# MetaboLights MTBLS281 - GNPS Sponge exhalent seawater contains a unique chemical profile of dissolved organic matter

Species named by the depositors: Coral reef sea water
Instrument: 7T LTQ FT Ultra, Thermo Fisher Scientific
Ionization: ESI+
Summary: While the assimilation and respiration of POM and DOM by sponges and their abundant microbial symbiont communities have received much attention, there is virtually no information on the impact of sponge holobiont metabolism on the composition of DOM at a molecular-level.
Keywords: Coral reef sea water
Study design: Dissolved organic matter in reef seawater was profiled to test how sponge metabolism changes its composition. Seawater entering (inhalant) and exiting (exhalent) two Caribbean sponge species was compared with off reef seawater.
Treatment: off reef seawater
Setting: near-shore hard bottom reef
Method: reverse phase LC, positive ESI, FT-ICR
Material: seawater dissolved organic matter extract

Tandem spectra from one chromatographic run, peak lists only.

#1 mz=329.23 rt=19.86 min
133.148 | 3
201.178 | 7
203.084 | 4
217.061 | 5
227.187 | 4
251.104 | 4
252.904 | 3
255.141 | 3
261.039 | 2
267.202 | 5
269.135 | 8
274.989 | 2
283.219 | 13
284.229 | 3
285.158 | 8
286.253 | 4
287.197 | 5
293.103 | 12
301.319 | 3
311.072 | 100
312.141 | 9
314.128 | 2

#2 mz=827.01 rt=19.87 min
383.159 | 14
463.182 | 14
486.448 | 10
554.990 | 8
586.434 | 18
619.492 | 10
654.310 | 10
667.506 | 9
669.197 | 7
675.299 | 10
707.198 | 8
720.094 | 9
727.117 | 24
738.891 | 16
752.430 | 8
764.411 | 9
772.951 | 11
782.284 | 9
783.098 | 18
790.452 | 7
808.354 | 100
809.182 | 72

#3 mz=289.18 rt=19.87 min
147.085 | 3
150.962 | 4
171.057 | 4
187.155 | 5
188.919 | 3
193.098 | 3
213.115 | 4
215.150 | 4
217.150 | 3
225.049 | 5
226.987 | 4
229.075 | 11
231.095 | 4
233.108 | 5
243.049 | 23
245.116 | 5
247.079 | 3
253.106 | 19
257.190 | 4
261.243 | 5
271.130 | 100
272.129 | 3

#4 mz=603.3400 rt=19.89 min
405.057 | 3
414.723 | 9
415.239 | 19
417.106 | 3
445.365 | 3
459.175 | 4
467.387 | 3
475.101 | 18
515.714 | 4
521.132 | 4
543.442 | 3
556.279 | 4
557.014 | 10
558.272 | 8
559.140 | 12
560.116 | 3
567.188 | 62
568.054 | 8
580.742 | 4
585.094 | 100
585.595 | 8
586.201 | 10

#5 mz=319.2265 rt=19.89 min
159.076 | 3
190.979 | 2
193.095 | 2
217.029 | 3
219.221 | 3
231.148 | 3
237.134 | 4
241.059 | 4
243.217 | 4
255.188 | 12
257.236 | 3
259.082 | 7
261.090 | 3
265.132 | 2
273.080 | 22
275.190 | 5
277.195 | 2
283.249 | 16
287.196 | 3
289.080 | 2
291.151 | 3
301.101 | 100

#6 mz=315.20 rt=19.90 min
114.929 | 4
177.123 | 3
201.062 | 4
209.129 | 2
210.992 | 2
213.163 | 3
227.132 | 4
228.929 | 2
233.070 | 3
235.033 | 3
241.139 | 4
243.016 | 3
251.139 | 5
253.173 | 2
255.144 | 8
269.141 | 15
273.196 | 5
279.177 | 10
287.200 | 14
287.718 | 2
297.164 | 100

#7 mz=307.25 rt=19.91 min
88.980 | 11
107.061 | 4
133.082 | 24
150.964 | 5
174.996 | 3
177.017 | 21
195.019 | 87
201.019 | 15
219.037 | 14
227.139 | 3
233.167 | 7
245.215 | 5
247.220 | 9
261.193 | 12
263.329 | 10
265.210 | 6
271.152 | 9
275.139 | 4
279.080 | 9
288.073 | 7
289.083 | 100
289.945 | 10

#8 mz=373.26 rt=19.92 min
191.011 | 4
193.074 | 3
259.068 | 3
261.223 | 8
269.163 | 3
283.290 | 3
292.125 | 6
295.068 | 3
302.985 | 5
311.341 | 8
313.144 | 4
323.094 | 9
327.044 | 8
328.286 | 4
329.153 | 5
330.073 | 3
337.231 | 13
340.970 | 19
345.247 | 3
354.212 | 7
355.110 | 100
356.131 | 7

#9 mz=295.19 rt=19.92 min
121.023 | 3
139.113 | 3
161.055 | 11
179.055 | 4
183.081 | 2
193.139 | 4
195.218 | 7
203.197 | 6
221.080 | 100
224.973 | 8
231.261 | 3
235.088 | 8
237.069 | 9
239.043 | 72
249.024 | 23
251.075 | 3
253.058 | 3
259.026 | 9
263.101 | 4
267.167 | 11
277.097 | 81
278.012 | 9

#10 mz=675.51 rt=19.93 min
259.117 | 3
290.970 | 6
339.164 | 3
413.232 | 3
426.144 | 3
459.311 | 3
464.904 | 3
501.339 | 3
511.045 | 4
529.270 | 4
548.169 | 5
566.613 | 3
596.317 | 5
603.091 | 10
627.547 | 6
629.463 | 5
631.329 | 8
639.162 | 22
640.292 | 8
645.943 | 4
657.150 | 100
658.293 | 42

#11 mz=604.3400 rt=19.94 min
397.341 | 5
415.266 | 9
416.101 | 5
431.354 | 5
476.534 | 10
477.308 | 8
487.140 | 6
488.930 | 7
519.808 | 5
522.966 | 10
541.029 | 13
542.124 | 7
545.250 | 5
547.102 | 6
551.044 | 5
558.221 | 6
560.169 | 8
568.122 | 22
575.522 | 7
586.164 | 100
587.046 | 25
594.721 | 6

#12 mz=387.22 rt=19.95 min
173.185 | 2
203.133 | 4
241.130 | 3
259.143 | 14
260.215 | 3
271.252 | 2
299.134 | 3
310.928 | 2
313.192 | 6
323.295 | 2
325.173 | 4
327.125 | 6
329.337 | 4
340.773 | 4
341.336 | 9
342.183 | 3
343.179 | 9
351.179 | 12
355.187 | 5
359.228 | 3
369.117 | 100
370.318 | 2

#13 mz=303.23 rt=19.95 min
175.125 | 5
201.012 | 3
213.148 | 4
215.124 | 4
219.148 | 5
221.040 | 4
227.094 | 4
229.188 | 11
231.062 | 3
233.091 | 4
239.117 | 4
241.102 | 3
243.098 | 10
247.230 | 7
257.252 | 21
259.183 | 5
261.122 | 6
267.159 | 12
275.239 | 9
285.165 | 100
286.117 | 8
303.234 | 9

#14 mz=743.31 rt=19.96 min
221.180 | 17
371.196 | 18
467.226 | 23
533.346 | 19
553.369 | 24
571.278 | 30
615.330 | 35
625.486 | 17
632.401 | 17
639.264 | 45
657.341 | 18
661.324 | 27
671.230 | 17
682.109 | 18
689.861 | 37
696.811 | 21
698.401 | 18
699.344 | 22
706.947 | 17
715.021 | 28
724.732 | 100
725.291 | 77

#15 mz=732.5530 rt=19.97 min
265.254 | 9
377.400 | 12
400.259 | 9
411.877 | 11
433.354 | 12
461.285 | 8
482.931 | 8
496.529 | 13
504.144 | 10
527.415 | 15
575.269 | 9
604.160 | 12
627.341 | 10
669.212 | 11
671.381 | 9
672.372 | 17
682.055 | 10
688.558 | 9
696.132 | 28
697.200 | 9
714.078 | 100
715.146 | 21

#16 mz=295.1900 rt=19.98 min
139.170 | 4
161.028 | 5
161.971 | 4
195.177 | 6
204.098 | 8
220.986 | 45
221.937 | 100
237.000 | 7
239.036 | 28
240.098 | 73
250.176 | 26
251.079 | 6
253.180 | 7
254.160 | 9
259.927 | 13
264.283 | 4
267.133 | 4
268.150 | 15
269.210 | 5
277.031 | 10
278.008 | 97
279.193 | 17

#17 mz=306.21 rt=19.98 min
131.943 | 2
145.058 | 2
161.064 | 4
174.135 | 17
192.050 | 17
200.127 | 3
230.244 | 5
232.114 | 5
244.264 | 2
247.094 | 3
259.265 | 3
260.143 | 14
261.183 | 4
261.988 | 2
264.109 | 6
270.031 | 8
278.218 | 5
287.155 | 10
288.177 | 100
289.069 | 15

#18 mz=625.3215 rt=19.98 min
211.155 | 9
423.017 | 4
437.250 | 47
497.232 | 18
498.603 | 4
507.092 | 5
526.953 | 6
542.926 | 7
545.415 | 4
551.134 | 5
558.734 | 5
560.929 | 6
564.539 | 4
565.559 | 4
581.098 | 8
582.406 | 4
583.717 | 4
589.338 | 21
593.031 | 7
606.337 | 4
607.141 | 100
607.861 | 10

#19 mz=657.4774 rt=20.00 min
232.873 | 6
290.881 | 9
347.270 | 6
348.814 | 8
406.926 | 6
425.240 | 5
429.113 | 7
465.266 | 8
511.276 | 7
529.410 | 27
530.227 | 9
565.486 | 7
569.138 | 6
594.071 | 5
595.331 | 16
611.843 | 9
613.362 | 15
620.669 | 7
621.307 | 26
627.159 | 7
639.176 | 100
640.272 | 14

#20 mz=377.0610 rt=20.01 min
146.976 | 3
171.132 | 4
193.046 | 3
203.145 | 3
205.112 | 4
220.884 | 13
230.977 | 14
232.270 | 3
249.081 | 40
250.097 | 4
285.192 | 4
313.152 | 5
314.297 | 3
315.132 | 4
317.312 | 6
323.108 | 3
331.032 | 17
340.124 | 4
341.122 | 12
345.167 | 4
358.129 | 21
359.022 | 100

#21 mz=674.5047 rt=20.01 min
348.984 | 11
397.385 | 10
407.074 | 9
457.021 | 9
464.907 | 12
474.089 | 12
478.467 | 10
546.158 | 19
547.137 | 23
576.052 | 10
592.924 | 21
611.047 | 19
628.174 | 9
629.084 | 15
630.175 | 26
631.017 | 13
634.264 | 9
636.266 | 10
637.891 | 22
655.841 | 34
656.352 | 100
657.215 | 74

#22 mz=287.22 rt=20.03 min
159.094 | 5
160.932 | 3
175.167 | 2
185.222 | 5
189.065 | 4
196.945 | 3
199.167 | 6
209.212 | 3
223.182 | 3
226.144 | 4
227.069 | 6
241.088 | 12
243.131 | 7
244.171 | 5
245.211 | 5
251.045 | 7
259.231 | 8
269.128 | 100
270.091 | 4
272.218 | 3
287.223 | 14

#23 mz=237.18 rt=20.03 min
99.036 | 7
149.135 | 4
150.994 | 3
159.039 | 4
163.118 | 3
177.100 | 11
178.145 | 7
181.169 | 7
191.042 | 10
192.063 | 5
193.064 | 3
195.046 | 8
195.958 | 2
201.029 | 17
205.153 | 5
209.008 | 16
219.039 | 100
220.174 | 7
222.144 | 10

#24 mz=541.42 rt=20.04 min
241.094 | 3
291.092 | 3
294.182 | 4
311.203 | 43
312.240 | 13
413.176 | 13
414.111 | 6
415.131 | 5
452.393 | 3
455.232 | 3
467.088 | 3
479.200 | 4
481.076 | 3
482.172 | 4
495.073 | 4
497.189 | 3
505.092 | 13
505.604 | 3
513.191 | 4
523.128 | 100
523.675 | 57
524.392 | 6

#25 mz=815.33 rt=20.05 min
281.066 | 5
298.925 | 6
367.191 | 47
385.097 | 6
438.277 | 4
453.249 | 61
471.116 | 52
539.181 | 62
557.265 | 59
625.206 | 100
642.746 | 3
643.312 | 69
661.236 | 3
687.095 | 8
711.285 | 67
729.217 | 74
733.256 | 9
735.470 | 4
778.837 | 6
779.366 | 4
797.093 | 33
797.927 | 8

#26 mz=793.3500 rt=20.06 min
326.708 | 21
345.098 | 15
352.186 | 18
362.927 | 46
431.145 | 32
460.298 | 17
516.936 | 39
665.255 | 16
688.989 | 17
707.091 | 64
719.385 | 19
721.285 | 20
733.329 | 15
737.317 | 25
747.980 | 27
749.427 | 53
751.724 | 17
756.886 | 22
761.436 | 15
763.026 | 15
770.740 | 18
775.129 | 100

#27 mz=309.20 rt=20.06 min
160.968 | 2
179.165 | 3
197.215 | 3
203.051 | 3
222.862 | 4
233.211 | 3
234.937 | 3
245.272 | 5
249.223 | 6
250.205 | 3
253.109 | 3
255.259 | 3
262.204 | 4
263.212 | 20
265.132 | 6
267.245 | 6
273.117 | 11
276.926 | 3
281.090 | 11
290.295 | 6
291.083 | 100
292.152 | 5

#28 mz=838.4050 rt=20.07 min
326.901 | 37
344.940 | 38
363.035 | 30
430.953 | 100
449.051 | 14
457.086 | 12
498.693 | 17
517.009 | 47
524.303 | 14
534.954 | 41
584.887 | 21
603.074 | 67
620.825 | 19
677.391 | 23
707.008 | 36
708.818 | 17
723.573 | 23
732.489 | 18
792.770 | 24
794.140 | 14
820.005 | 44
820.702 | 53

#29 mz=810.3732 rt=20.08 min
277.128 | 3
344.988 | 9
362.759 | 6
400.715 | 4
431.201 | 10
448.804 | 6
498.777 | 6
516.936 | 12
534.975 | 8
584.796 | 4
602.594 | 5
621.031 | 11
645.336 | 3
671.258 | 4
688.817 | 13
707.055 | 10
764.117 | 3
765.609 | 3
774.001 | 7
774.745 | 19
791.993 | 18
792.845 | 100

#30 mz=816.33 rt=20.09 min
367.258 | 18
368.079 | 7
453.098 | 36
454.078 | 17
471.166 | 26
472.115 | 14
539.256 | 44
540.195 | 60
555.678 | 12
557.110 | 19
558.269 | 51
561.196 | 9
625.059 | 19
626.235 | 68
643.155 | 15
644.167 | 38
690.899 | 8
711.254 | 18
712.335 | 100
730.437 | 64
798.028 | 16
799.282 | 10

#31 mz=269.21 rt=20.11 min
155.087 | 3
170.984 | 11
209.016 | 4
214.994 | 3
223.138 | 12
226.993 | 3
233.183 | 6
241.159 | 3
251.082 | 100
252.176 | 2

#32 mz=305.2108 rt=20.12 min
191.075 | 3
193.136 | 3
203.186 | 2
229.207 | 3
231.040 | 5
241.232 | 9
242.927 | 3
245.210 | 6
259.099 | 10
261.256 | 2
263.056 | 3
269.030 | 10
277.264 | 3
287.177 | 100
288.063 | 16

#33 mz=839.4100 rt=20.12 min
259.011 | 33
345.177 | 17
345.992 | 25
423.113 | 8
430.982 | 9
498.797 | 12
517.998 | 19
523.142 | 8
535.760 | 13
557.183 | 8
584.388 | 10
595.786 | 24
621.887 | 9
669.024 | 13
690.023 | 9
708.083 | 22
711.836 | 12
776.366 | 19
785.147 | 9
793.718 | 9
818.736 | 22
821.201 | 100

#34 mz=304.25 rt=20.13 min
198.219 | 2
200.158 | 3
215.162 | 2
243.244 | 3
244.175 | 6
245.180 | 2
248.014 | 4
258.112 | 7
260.089 | 3
261.044 | 2
262.210 | 3
268.205 | 5
269.066 | 14
272.223 | 3
285.315 | 3
286.196 | 53
286.992 | 100

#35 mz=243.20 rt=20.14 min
169.023 | 3
172.041 | 4
183.221 | 7
187.160 | 2
189.076 | 3
197.175 | 4
198.110 | 2
199.067 | 5
200.136 | 6
201.119 | 7
207.199 | 7
215.089 | 6
225.073 | 100
226.029 | 7

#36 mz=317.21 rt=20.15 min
189.010 | 4
191.010 | 5
202.918 | 3
212.949 | 3
215.005 | 3
229.102 | 3
233.276 | 4
239.171 | 4
243.260 | 6
245.252 | 3
247.272 | 3
253.169 | 8
257.161 | 9
259.098 | 6
261.113 | 4
271.120 | 23
275.221 | 9
280.976 | 7
285.331 | 3
289.206 | 10
299.118 | 100
300.014 | 4

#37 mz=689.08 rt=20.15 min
311.158 | 6
427.095 | 8
429.988 | 7
547.353 | 9
560.285 | 12
561.417 | 27
562.314 | 16
572.211 | 9
578.914 | 11
590.534 | 7
617.217 | 11
625.177 | 13
628.491 | 9
629.296 | 10
630.916 | 9
652.146 | 18
653.370 | 13
657.133 | 8
659.070 | 12
670.141 | 88
671.102 | 100
679.501 | 9

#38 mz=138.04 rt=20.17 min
71.887 | 3
94.988 | 6
95.887 | 100
96.909 | 39
108.952 | 2
109.981 | 37
119.971 | 28
120.996 | 18

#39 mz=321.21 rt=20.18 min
151.048 | 3
159.016 | 3
171.160 | 3
195.067 | 3
199.134 | 4
223.281 | 3
233.068 | 5
243.192 | 3
247.106 | 8
257.144 | 9
259.172 | 5
261.077 | 8
265.108 | 3
275.019 | 25
277.065 | 6
285.185 | 23
289.168 | 2
291.237 | 3
293.093 | 9
303.143 | 100
304.315 | 7
306.229 | 2

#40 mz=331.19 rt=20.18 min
123.018 | 3
187.097 | 2
191.125 | 2
203.185 | 3
213.207 | 2
215.151 | 3
233.236 | 5
243.118 | 4
245.087 | 3
255.203 | 4
257.117 | 5
271.119 | 9
276.952 | 6
281.026 | 3
285.129 | 22
287.152 | 5
288.081 | 3
288.945 | 3
295.222 | 13
299.107 | 3
303.006 | 8
313.092 | 100

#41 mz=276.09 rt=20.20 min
150.052 | 3
188.048 | 4
194.206 | 8
194.990 | 3
202.084 | 7
215.216 | 6
216.159 | 5
218.223 | 5
220.276 | 12
229.233 | 7
230.137 | 21
231.132 | 18
232.120 | 4
233.104 | 15
234.169 | 8
240.185 | 14
244.217 | 8
245.105 | 4
248.198 | 14
257.132 | 48
258.140 | 100
259.252 | 11

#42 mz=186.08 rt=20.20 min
125.949 | 23
126.953 | 10
130.007 | 6
137.954 | 6
140.076 | 6
142.096 | 5
144.081 | 26
154.164 | 2
158.095 | 7
168.050 | 100
171.185 | 2

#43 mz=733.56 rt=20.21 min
397.443 | 13
413.423 | 5
469.330 | 7
509.329 | 9
548.529 | 6
552.769 | 11
575.253 | 9
587.169 | 7
605.102 | 26
605.865 | 12
610.395 | 14
619.177 | 5
629.341 | 10
655.249 | 12
657.003 | 7
685.307 | 5
688.069 | 9
689.743 | 10
695.309 | 6
697.152 | 46
715.124 | 100
716.177 | 11

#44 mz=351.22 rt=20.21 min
177.028 | 4
204.873 | 5
216.992 | 3
219.168 | 5
245.071 | 3
259.108 | 4
263.075 | 3
265.021 | 16
269.205 | 4
277.197 | 3
287.113 | 6
289.096 | 7
291.228 | 5
293.042 | 4
297.115 | 6
301.159 | 6
305.188 | 25
307.096 | 5
315.135 | 21
332.102 | 5
332.985 | 100
334.103 | 4

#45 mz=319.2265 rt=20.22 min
157.061 | 4
181.076 | 4
183.044 | 7
187.205 | 3
213.136 | 3
227.009 | 4
231.145 | 3
235.161 | 6
239.290 | 3
241.218 | 6
245.123 | 4
247.221 | 3
255.152 | 9
257.197 | 3
259.115 | 6
261.193 | 3
265.176 | 5
273.157 | 24
283.198 | 48
291.210 | 5
301.147 | 100
302.103 | 3

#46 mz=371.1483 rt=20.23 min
214.145 | 3
245.130 | 10
245.972 | 81
247.149 | 3
311.227 | 2
321.052 | 13
325.138 | 5
327.020 | 3
335.241 | 3
339.117 | 100
352.177 | 4
353.110 | 41
354.120 | 2
357.032 | 3

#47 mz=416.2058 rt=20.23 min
161.014 | 10
246.099 | 28
247.100 | 10
272.178 | 10
274.302 | 16
321.107 | 10
330.060 | 10
334.115 | 25
335.211 | 11
339.113 | 70
352.211 | 10
353.022 | 16
357.233 | 61
370.050 | 26
371.219 | 81
372.192 | 9
373.232 | 10
380.127 | 22
388.275 | 11
397.191 | 78
398.188 | 100
399.139 | 43

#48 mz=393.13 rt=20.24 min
120.978 | 3
148.807 | 4
169.141 | 4
247.039 | 4
264.986 | 9
267.038 | 7
267.971 | 25
276.978 | 6
289.128 | 4
305.298 | 4
329.329 | 5
333.318 | 4
347.244 | 17
348.145 | 4
349.059 | 10
351.193 | 4
355.217 | 4
357.198 | 12
361.012 | 7
364.803 | 5
374.228 | 48
375.140 | 100

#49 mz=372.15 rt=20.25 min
191.099 | 3
213.971 | 6
245.158 | 9
246.127 | 98
247.074 | 70
293.250 | 5
309.369 | 6
313.237 | 3
321.138 | 7
322.008 | 16
325.129 | 4
326.229 | 4
327.121 | 7
328.185 | 6
329.179 | 5
335.221 | 5
336.273 | 4
339.070 | 52
340.083 | 100
353.124 | 33
354.093 | 47
355.034 | 14

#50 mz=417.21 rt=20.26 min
246.022 | 7
266.952 | 12
269.001 | 14
271.267 | 6
290.212 | 6
329.229 | 5
335.114 | 9
353.005 | 6
355.187 | 8
356.650 | 6
357.261 | 7
358.056 | 12
371.211 | 25
372.129 | 13
373.211 | 9
381.246 | 18
385.165 | 7
387.252 | 4
389.213 | 6
398.029 | 8
399.167 | 100
400.180 | 5

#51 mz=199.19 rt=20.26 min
72.013 | 8
81.083 | 11
83.106 | 12
93.995 | 8
98.057 | 12
107.092 | 9
108.043 | 13
111.979 | 8
114.960 | 15
121.982 | 12
129.143 | 14
139.074 | 7
143.039 | 9
153.080 | 21
155.096 | 8
157.106 | 25
157.966 | 13
163.200 | 19
171.206 | 31
181.058 | 100
181.851 | 11
184.022 | 15

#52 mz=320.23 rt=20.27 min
176.169 | 3
183.074 | 3
184.212 | 3
189.141 | 3
217.075 | 3
220.031 | 4
243.211 | 3
246.170 | 7
247.210 | 4
256.150 | 10
257.961 | 4
266.125 | 4
274.256 | 30
275.100 | 7
276.264 | 4
279.197 | 3
284.325 | 34
292.198 | 8
299.196 | 5
302.088 | 100
302.932 | 6
311.084 | 3

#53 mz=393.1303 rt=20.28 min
146.954 | 8
183.221 | 5
203.103 | 6
254.248 | 4
266.121 | 6
268.097 | 7
276.110 | 5
298.117 | 5
331.964 | 4
334.293 | 6
347.927 | 6
349.136 | 12
349.773 | 18
358.420 | 6
361.249 | 4
362.171 | 5
363.282 | 4
366.178 | 6
373.069 | 4
375.174 | 27
376.155 | 100
377.078 | 6

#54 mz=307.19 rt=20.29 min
167.081 | 2
203.133 | 2
205.038 | 2
229.200 | 2
231.061 | 2
233.115 | 2
243.159 | 4
247.175 | 5
249.092 | 3
251.098 | 3
261.084 | 13
263.201 | 4
265.320 | 2
271.242 | 14
275.106 | 3
279.236 | 4
288.332 | 4
289.136 | 100
290.165 | 4

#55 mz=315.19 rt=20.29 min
186.936 | 4
201.053 | 2
203.226 | 3
213.063 | 3
227.174 | 4
229.017 | 3
231.148 | 2
235.077 | 3
241.159 | 9
251.198 | 4
253.209 | 5
255.236 | 6
258.969 | 2
269.124 | 26
271.225 | 6
273.251 | 3
279.238 | 10
283.072 | 4
285.204 | 3
287.102 | 10
297.097 | 100
298.095 | 5

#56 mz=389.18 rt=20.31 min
225.017 | 7
243.074 | 7
261.152 | 14
262.187 | 6
289.175 | 5
291.227 | 5
307.242 | 6
313.161 | 6
317.027 | 9
325.158 | 13
329.187 | 5
333.182 | 5
339.083 | 4
340.059 | 18
343.073 | 18
345.191 | 5
353.181 | 25
357.054 | 16
361.027 | 6
370.201 | 15
371.137 | 100
372.132 | 65

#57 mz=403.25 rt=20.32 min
167.048 | 3
236.956 | 4
240.881 | 3
257.162 | 5
257.808 | 6
275.043 | 5
287.288 | 6
319.152 | 3
321.233 | 4
327.130 | 4
339.094 | 11
341.320 | 3
345.155 | 5
347.288 | 5
357.181 | 22
358.257 | 6
359.074 | 8
360.299 | 3
361.031 | 5
367.157 | 15
385.075 | 100
385.928 | 4

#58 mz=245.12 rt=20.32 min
121.029 | 4
140.900 | 4
146.957 | 5
157.005 | 5
161.201 | 6
174.061 | 5
184.963 | 53
186.060 | 5
187.141 | 8
188.227 | 4
189.179 | 9
199.042 | 16
202.173 | 9
203.105 | 11
204.068 | 5
209.037 | 5
213.089 | 100
217.214 | 25
224.236 | 4
226.166 | 4
227.134 | 64
228.135 | 6

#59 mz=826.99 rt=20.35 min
341.417 | 19
402.393 | 17
457.372 | 27
463.277 | 35
475.529 | 23
488.954 | 26
535.163 | 24
645.121 | 24
650.985 | 29
671.249 | 20
690.845 | 40
699.439 | 59
744.045 | 36
744.923 | 14
763.359 | 42
769.123 | 14
780.152 | 28
780.965 | 19
798.291 | 40
808.136 | 70
808.822 | 100
809.370 | 27

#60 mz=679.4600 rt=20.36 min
371.300 | 11
383.020 | 8
389.386 | 9
409.305 | 15
448.315 | 9
533.213 | 12
535.148 | 7
573.328 | 7
603.559 | 13
612.508 | 9
616.099 | 9
621.390 | 29
622.477 | 12
625.055 | 8
635.121 | 17
643.164 | 22
643.858 | 15
648.269 | 15
660.562 | 14
661.120 | 100
661.666 | 20
662.193 | 18
